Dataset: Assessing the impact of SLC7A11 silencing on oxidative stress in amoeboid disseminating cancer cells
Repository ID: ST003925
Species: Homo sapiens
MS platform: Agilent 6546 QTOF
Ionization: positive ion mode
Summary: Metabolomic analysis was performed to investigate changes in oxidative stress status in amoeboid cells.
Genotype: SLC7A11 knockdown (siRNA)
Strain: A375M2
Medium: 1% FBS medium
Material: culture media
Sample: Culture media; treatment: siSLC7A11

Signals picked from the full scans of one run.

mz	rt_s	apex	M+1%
304.184	389	7.8e3	-
699.941	389	7.5e3	-
509.016	389	6.9e3	-
211.096	390	2.0e4	-
461.092	390	1.2e4	-
299.089	390	1.1e4	-
266.079	390	1.1e4	-
567.222	390	8.1e3	-
286.174	391	1.8e4	20
430.183	391	7.9e3	-
226.127	392	3.1e4	-
470.055	392	1.5e4	-
529.995	393	1.3e4	-
727.938	393	7.1e3	-
508.013	394	3.8e4	-
683.975	394	1.5e4	21
523.980	394	1.3e4	-
705.957	394	1.0e4	23
346.010	396	3.9e4	10
176.064	396	8.3e3	-
689.990	396	7.0e3	-
661.994	397	1.8e4	-
367.992	397	1.0e4	-
228.122	397	6.4e3	-
330.033	398	8.7e3	-
955.088	398	8.2e3	32
609.182	399	1.5e4	32
250.102	399	1.0e4	-
795.093	399	9.1e3	-
128.070	400	3.4e4	11
757.147	400	2.6e4	32
254.112	400	2.2e4	-
249.083	400	1.5e4	-
150.054	400	1.0e4	-
311.078	400	8.7e3	-
823.091	400	7.5e3	44
112.050	400	7.4e3	-
463.144	400	6.8e3	-
896.261	400	6.6e3	54
902.279	400	6.5e3	-
587.200	401	4.3e4	29
441.162	401	3.5e4	22
603.165	401	2.9e4	30
492.046	401	2.6e4	21
257.101	401	2.0e4	22
182.043	401	1.7e4	12
785.143	401	1.5e4	32
514.029	401	1.4e4	-
801.108	401	1.1e4	35
668.009	401	1.1e4	-
874.279	401	1.0e4	43
880.294	401	9.4e3	61
689.995	401	8.2e3	-
977.072	401	7.7e3	43
445.004	401	7.5e3	-
1072.223	401	6.9e3	60
807.123	401	6.8e3	-
961.108	401	6.8e3	-
143.080	402	4.6e4	8
779.126	402	1.8e4	-
763.160	402	1.6e4	32
852.298	402	1.3e4	51
115.074	402	8.9e3	-
425.185	402	8.3e3	41
332.191	402	7.5e3	-
285.164	402	7.2e3	-
559.137	403	5.1e4	23
106.064	403	4.8e4	-
231.096	403	4.3e4	11
581.119	403	2.7e4	-
241.153	403	2.5e4	16
123.067	403	2.0e4	-
301.141	403	1.8e4	19
253.078	403	1.4e4	-
330.200	403	1.4e4	-
108.043	403	1.3e4	-
107.072	403	1.2e4	-
105.044	403	1.1e4	-
136.038	403	1.0e4	-
540.157	403	1.0e4	33
139.086	403	8.7e3	-
153.081	403	8.6e3	-
432.235	403	8.4e3	-
227.131	403	7.1e3	-
157.096	403	6.4e3	-
210.103	404	1.8e4	-
301.192	404	1.3e4	-
174.122	404	1.1e4	-
137.046	404	1.1e4	-
213.085	404	9.5e3	-
122.059	404	9.1e3	-
304.184	404	7.9e3	-
543.236	404	7.5e3	-
679.187	405	5.2e4	-
663.126	405	1.5e4	-
600.150	405	1.2e4	-
928.226	405	9.3e3	-
1237.818	407	3.6e4	224
1546.395	407	1.9e4	104
1240.317	407	1.8e4	-
616.158	407	1.3e4	53
472.110	407	1.2e4	34
1248.306	407	1.1e4	92
1236.820	407	8.3e3	-
270.057	407	7.7e3	-
231.041	408	4.2e4	13
238.022	408	3.0e4	-
102.054	408	2.7e4	-
427.089	408	2.0e4	16
134.048	408	1.7e4	-
1236.316	408	1.7e4	-
278.569	408	1.6e4	22
248.061	408	1.5e4	-
384.091	408	1.4e4	-
142.031	408	1.4e4	-
309.077	408	1.4e4	-
473.094	408	1.3e4	24
133.052	408	1.0e4	-
291.066	408	1.0e4	-
1325.297	408	8.7e3	90
294.066	408	8.5e3	-
233.057	408	8.4e3	-
260.078	408	8.4e3	-
489.120	408	8.0e3	-
140.015	408	7.6e3	-
131.992	408	7.2e3	-
342.056	408	7.0e3	-
1325.797	408	6.9e3	113
145.052	408	6.8e3	-
1256.295	408	6.4e3	84
197.127	409	3.1e4	-
256.175	409	2.4e4	-
258.143	409	2.4e4	-
158.091	409	1.9e4	-
175.118	409	1.6e4	-
246.045	409	1.5e4	-
199.070	409	1.5e4	-
1260.299	409	1.4e4	47
167.080	409	1.4e4	-
1413.279	409	1.2e4	52
1275.263	409	1.1e4	56
213.121	409	1.0e4	-
310.083	409	1.0e4	-
174.110	409	9.7e3	-
556.130	409	9.3e3	-
185.036	409	8.9e3	-
142.085	409	8.9e3	-
224.102	409	8.7e3	-
282.154	409	8.6e3	-
254.159	409	7.4e3	-
212.007	409	7.1e3	-
1016.220	409	7.0e3	-
781.214	410	4.2e4	31
833.071	410	3.5e4	23
795.125	410	2.7e4	23
640.142	410	1.4e4	-
116.070	410	1.2e4	-
329.058	410	9.9e3	-
245.061	410	7.4e3	-
382.106	410	7.1e3	-
1435.260	410	6.6e3	-
193.096	411	4.7e4	-
817.104	411	2.2e4	23
239.101	411	2.1e4	21
663.125	411	1.7e4	-
839.085	411	1.6e4	-
855.050	411	1.3e4	-
322.146	411	1.1e4	-
803.194	411	1.0e4	-
176.970	411	8.4e3	-
971.087	411	6.6e3	-
279.093	412	4.2e4	-
158.960	412	1.5e4	-
183.111	412	1.4e4	-
118.919	412	1.2e4	-
220.067	412	1.1e4	-
263.121	412	8.0e3	-
267.143	413	3.4e4	18
748.204	413	2.1e4	-
495.032	413	1.4e4	-
204.133	413	1.4e4	-
146.026	414	4.5e4	-
100.021	414	4.1e4	-
111.054	414	3.0e4	-
207.122	414	1.8e4	17
263.112	414	1.7e4	-
112.086	414	1.6e4	-
165.024	414	1.6e4	-
122.070	414	1.5e4	-
325.086	414	1.3e4	21
118.016	414	1.2e4	-
253.128	414	1.0e4	-
218.091	414	1.0e4	-
155.068	414	9.5e3	-
135.054	414	9.2e3	-
121.039	414	8.8e3	-
112.050	414	8.6e3	-
770.185	414	8.5e3	-
219.122	414	7.7e3	-
450.162	414	7.2e3	-
